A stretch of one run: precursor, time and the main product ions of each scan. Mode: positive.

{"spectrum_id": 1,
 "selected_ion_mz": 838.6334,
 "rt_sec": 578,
 "mz": [227.1984, 838.6376, 835.7133, 117.0892, 309.2794, 310.2781, 337.1036, 836.7106, 834.7055, 311.2977, 365.1349, 680.6165, 308.2607, 365.2804, 836.6090, 228.2023, 820.5897, 835.5567],
 "intensity": [100, 67, 47, 39, 39, 31, 29, 27, 25, 22, 19, 19, 12, 12, 12, 12, 12, 11]}

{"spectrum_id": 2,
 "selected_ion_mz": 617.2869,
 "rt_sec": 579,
 "mz": [617.2899, 309.2761, 337.1016, 615.4583, 365.1450, 269.2447, 311.2958, 363.2498, 439.3728, 440.3654, 614.4534, 111.0777, 255.2280, 322.2047, 145.1005, 219.2094, 276.1318, 307.1468],
 "intensity": [100, 21, 21, 20, 14, 13, 11, 11, 11, 11, 11, 11, 11, 8, 8, 8, 8, 8]}

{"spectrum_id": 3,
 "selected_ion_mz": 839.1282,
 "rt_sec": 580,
 "mz": [309.3764, 227.2717, 680.8304, 310.3799, 173.2068, 836.9686, 662.8252, 835.9731, 261.3015, 834.9590, 115.1086, 337.2121, 233.2490, 231.2681, 278.3331, 228.2783, 681.8363, 836.9030],
 "intensity": [100, 91, 51, 51, 46, 46, 40, 40, 35, 35, 34, 32, 31, 29, 29, 28, 26, 26]}

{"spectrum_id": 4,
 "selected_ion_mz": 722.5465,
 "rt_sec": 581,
 "mz": [719.0685, 720.0693, 381.3501, 721.0136, 719.9936, 337.3161, 720.3345, 720.6709, 382.3535, 365.3639, 720.9580, 383.3655, 438.2957, 395.4862, 716.3450, 599.6484, 239.2988, 303.3791],
 "intensity": [100, 94, 89, 89, 87, 76, 69, 63, 61, 51, 51, 39, 33, 32, 32, 31, 30, 28]}

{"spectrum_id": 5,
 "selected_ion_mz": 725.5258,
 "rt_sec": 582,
 "mz": [722.7807, 723.2839, 723.7916, 381.2278, 173.2073, 115.1481, 722.5525, 721.5399, 117.1280, 365.2487, 714.7638, 723.5510, 715.2669, 714.2686, 337.2106, 717.2593, 291.3060, 328.3682],
 "intensity": [100, 88, 69, 20, 17, 17, 16, 13, 12, 12, 11, 10, 9, 8, 8, 8, 8, 8]}

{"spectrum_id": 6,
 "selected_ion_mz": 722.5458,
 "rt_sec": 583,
 "mz": [722.5530, 283.2613, 720.6312, 173.1522, 381.1075, 284.2684, 714.0377, 720.5422, 714.5397, 231.1975, 719.6213, 117.0930, 720.2179, 543.3757, 716.5168, 115.1113, 175.1325, 719.5768],
 "intensity": [100, 14, 8, 7, 6, 5, 5, 5, 5, 4, 4, 4, 3, 3, 3, 3, 3, 3]}

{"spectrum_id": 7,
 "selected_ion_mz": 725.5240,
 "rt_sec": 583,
 "mz": [723.0555, 722.5547, 725.5320, 723.5584, 173.1528, 722.3214, 117.0908, 714.0344, 381.1114, 714.5430, 175.1283, 233.1721, 715.0413, 721.5317, 115.1130, 159.1397, 365.1368, 716.0510],
 "intensity": [100, 86, 58, 53, 24, 12, 11, 11, 11, 7, 5, 5, 5, 5, 5, 5, 5, 5]}

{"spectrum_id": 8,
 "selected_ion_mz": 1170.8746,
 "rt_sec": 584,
 "mz": [255.2298, 309.2791, 1170.8809, 310.2818, 283.2616, 1168.8729, 297.2813, 365.1368, 281.2514, 917.6030, 158.9678, 256.2351, 1167.9006, 337.1065, 589.4514, 177.1047, 261.1086, 323.2622],
 "intensity": [100, 79, 69, 30, 20, 19, 18, 17, 16, 12, 11, 11, 11, 10, 10, 9, 8, 8]}

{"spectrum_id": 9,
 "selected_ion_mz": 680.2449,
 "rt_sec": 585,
 "mz": [365.1353, 337.1040, 366.1384, 338.1067, 367.1412, 339.1135],
 "intensity": [100, 53, 22, 14, 7, 3]}

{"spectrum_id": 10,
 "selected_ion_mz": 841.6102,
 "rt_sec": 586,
 "mz": [839.1420, 838.6357, 839.6404, 841.6174, 173.1536, 227.2007, 115.1111, 231.1947, 233.1722, 838.1213, 365.1369, 337.1049, 837.6537, 837.6128, 839.5200, 429.2858, 117.0908, 487.3273],
 "intensity": [100, 82, 67, 65, 14, 11, 10, 8, 8, 7, 7, 7, 6, 6, 6, 5, 5, 4]}

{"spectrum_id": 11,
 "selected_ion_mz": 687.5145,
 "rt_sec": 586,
 "mz": [309.2771, 687.5187, 310.2816, 283.2637, 684.4990, 365.1356, 255.2327, 685.5025, 686.0115, 307.2577, 684.5400, 411.3596, 345.2389, 133.0855, 343.2101, 245.2366, 284.2606, 337.1050],
 "intensity": [100, 87, 32, 28, 27, 26, 20, 20, 19, 16, 16, 16, 14, 13, 13, 12, 12, 12]}

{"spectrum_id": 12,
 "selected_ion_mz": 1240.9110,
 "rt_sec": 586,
 "mz": [309.2770, 310.2823, 281.2487, 282.2491, 307.2633, 138.1341, 308.2682, 1238.9215, 426.2690, 245.2210, 109.1033, 135.1131, 366.1382, 595.3500, 608.4658, 901.6349, 263.2347, 283.2595],
 "intensity": [100, 44, 38, 18, 17, 12, 12, 12, 11, 10, 10, 9, 9, 9, 9, 9, 9, 9]}

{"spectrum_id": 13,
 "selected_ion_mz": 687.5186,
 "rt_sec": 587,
 "mz": [309.2779, 687.5173, 685.5015, 310.2836, 283.2596, 133.0829, 307.2639, 685.4311, 365.1362, 684.5693, 411.3652, 401.2220, 216.9283, 684.5104, 385.7952, 343.2231, 683.8325, 311.2886],
 "intensity": [100, 57, 31, 24, 21, 20, 16, 15, 11, 11, 10, 9, 9, 9, 8, 8, 8, 7]}

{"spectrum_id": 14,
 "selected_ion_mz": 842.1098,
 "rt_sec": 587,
 "mz": [839.1359, 838.6375, 839.6387, 842.1153, 840.1414, 173.1517, 227.1994, 365.1362, 117.0893, 174.1566, 261.1079, 115.1113, 839.7812, 255.1555, 233.1710, 291.2157, 664.6145, 231.1934],
 "intensity": [100, 73, 71, 48, 39, 24, 14, 14, 13, 10, 10, 10, 9, 9, 8, 8, 7, 7]}

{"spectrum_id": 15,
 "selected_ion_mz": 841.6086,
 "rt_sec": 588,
 "mz": [841.6148, 839.1361, 838.6339, 839.6376, 173.1504, 115.1117, 231.1930, 117.0893, 233.1723, 175.1306, 365.1364, 830.6269, 291.2183, 830.1337, 229.1509, 347.2813, 646.6115, 289.2357],
 "intensity": [100, 92, 91, 71, 24, 19, 17, 13, 9, 9, 9, 8, 7, 7, 7, 7, 7, 7]}

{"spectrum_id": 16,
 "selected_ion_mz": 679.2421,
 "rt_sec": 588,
 "mz": [365.1345, 337.1034, 366.1364, 338.1060, 283.2581, 367.1443, 677.6066],
 "intensity": [100, 63, 21, 8, 7, 5, 3]}

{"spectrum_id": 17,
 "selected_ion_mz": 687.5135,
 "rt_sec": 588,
 "mz": [687.5219, 309.2784, 310.2834, 685.5073, 401.2315, 402.2280, 283.2573, 684.5773, 177.1122, 311.2816, 255.2339, 261.1434, 307.2650, 684.0269, 133.0866, 686.0092, 684.4719, 123.1136],
 "intensity": [100, 84, 33, 29, 28, 25, 20, 19, 16, 15, 14, 13, 12, 11, 11, 11, 10, 10]}

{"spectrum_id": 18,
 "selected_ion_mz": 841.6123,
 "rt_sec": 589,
 "mz": [838.6324, 839.1337, 839.6381, 841.6127, 173.1528, 115.1097, 231.1974, 280.2656, 664.6182, 233.1737, 683.6307, 837.6201, 682.6334, 117.0888, 407.3006, 837.5787, 365.1369, 839.3809],
 "intensity": [100, 80, 71, 51, 19, 11, 11, 9, 9, 8, 8, 8, 7, 7, 6, 6, 6, 6]}

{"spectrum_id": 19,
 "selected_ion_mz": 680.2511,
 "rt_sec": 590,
 "mz": [365.1353, 337.1028, 366.1373, 338.1064, 367.1397, 283.2623, 339.1036],
 "intensity": [100, 75, 26, 15, 4, 3, 3]}

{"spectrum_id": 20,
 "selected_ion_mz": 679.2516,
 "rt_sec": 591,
 "mz": [365.1349, 337.1034, 366.1376, 338.1084, 367.1400, 677.5760],
 "intensity": [100, 52, 23, 8, 5, 3]}

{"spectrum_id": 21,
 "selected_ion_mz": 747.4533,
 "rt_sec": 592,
 "mz": [337.1037, 338.1066, 309.2744, 745.5644, 727.5700, 398.6506, 365.1333, 653.9323, 407.2389, 311.2901, 312.2794, 362.9216, 270.2499, 478.3265, 499.9588, 552.9818, 744.6259, 269.0355],
 "intensity": [100, 31, 17, 12, 10, 10, 9, 8, 8, 8, 8, 8, 7, 7, 7, 7, 7, 7]}

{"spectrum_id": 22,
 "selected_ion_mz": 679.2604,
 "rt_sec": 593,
 "mz": [365.1354, 337.1042, 366.1375, 338.1048, 367.1377],
 "intensity": [100, 45, 27, 12, 5]}

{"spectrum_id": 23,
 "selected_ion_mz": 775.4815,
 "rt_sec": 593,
 "mz": [365.1344, 366.1373, 367.1404, 395.3619, 119.0881, 267.0916, 772.0876, 301.2097, 772.5905, 224.8823, 504.8463, 173.1499, 209.1484, 203.9056, 158.9599, 292.1965, 347.7954, 351.2119],
 "intensity": [100, 20, 11, 8, 6, 6, 6, 5, 5, 5, 5, 5, 5, 4, 4, 4, 4, 4]}

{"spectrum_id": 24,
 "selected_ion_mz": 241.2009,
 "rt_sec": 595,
 "mz": [241.2020, 163.0743, 96.9400, 231.8914, 123.1156, 215.9069, 225.1146, 128.0324, 214.9167, 216.9609, 163.9208, 212.9577, 224.8939, 198.9366, 231.9338, 238.9531, 142.9177, 160.9486],
 "intensity": [100, 11, 9, 9, 8, 8, 8, 7, 7, 7, 7, 7, 7, 7, 7, 7, 6, 6]}

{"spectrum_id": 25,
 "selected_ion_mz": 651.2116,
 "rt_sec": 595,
 "mz": [337.1025, 338.1096, 339.1129, 580.1988, 538.1713, 555.3201, 558.6468, 563.7900, 387.2012, 568.3973, 163.0793, 244.1566, 289.1861, 313.9670, 373.0612, 586.2966, 241.1340, 286.8479],
 "intensity": [100, 44, 12, 11, 8, 8, 8, 8, 8, 8, 8, 8, 8, 8, 7, 7, 7, 7]}

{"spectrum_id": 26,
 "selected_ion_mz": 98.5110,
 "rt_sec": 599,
 "mz": [90.0062],
 "intensity": [100]}

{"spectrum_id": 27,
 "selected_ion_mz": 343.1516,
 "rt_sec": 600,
 "mz": [163.0747, 105.0331, 164.0756, 311.2258, 106.0378, 256.0474, 150.9276, 336.8015, 203.1003, 294.9013, 140.8860, 217.8015, 239.0519, 258.0108, 148.8829, 149.0940, 273.8238, 299.9966],
 "intensity": [100, 34, 11, 7, 6, 5, 5, 5, 4, 4, 4, 4, 4, 4, 4, 4, 4, 4]}

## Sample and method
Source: Homo sapiens
Instrument: maXis
Material: skin swab
Title: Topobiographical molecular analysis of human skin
